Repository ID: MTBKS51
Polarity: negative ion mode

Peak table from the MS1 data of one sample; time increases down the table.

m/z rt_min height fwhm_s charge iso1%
132.898 17.52 2.6e1 7 - -
585.384 17.52 1.8e1 4 - -
653.493 17.52 1.7e1 5 - -
421.227 17.52 1.2e1 7 - -
888.670 17.52 1.1e1 4 - -
197.858 17.52 1.0e1 3 - -
683.495 17.53 2.9e1 6 - -
236.820 17.53 2.7e1 3 - -
1001.242 17.53 1.1e1 4 - -
198.865 17.53 9.0e0 5 - -
162.843 17.53 7.9e0 5 - -
541.440 17.53 6.1e0 6 - -
711.501 17.54 1.9e1 4 - -
765.583 17.54 1.4e1 5 - -
264.164 17.54 1.2e1 4 - -
654.527 17.54 8.1e0 3 - -
250.150 17.54 4.1e0 4 - -
667.504 17.55 3.3e1 8 - -
265.149 17.55 8.1e0 4 - -
683.509 17.56 2.5e1 4 - -
452.333 17.56 2.1e1 4 - -
397.336 17.56 1.2e1 3 - -
118.903 17.56 2.6e1 5 - -
184.864 17.56 1.8e1 5 - -
887.662 17.56 1.6e1 4 - -
724.580 17.56 9.1e0 4 - -
917.662 17.57 1.9e1 5 1 53
222.840 17.57 1.3e1 3 - -
437.350 17.58 1.5e1 6 - -
182.988 17.59 1.6e1 6 - -
178.841 17.59 1.4e1 6 - -
495.332 17.60 1.6e1 7 - -
198.830 17.61 2.7e1 5 - -
102.938 17.61 1.9e1 7 - -
686.527 17.61 1.8e1 7 - -
205.867 17.61 1.4e1 4 - -
983.601 17.61 1.0e1 6 - -
797.605 17.61 1.0e1 5 - -
691.429 17.61 9.4e0 6 - -
685.514 17.61 3.2e1 6 - -
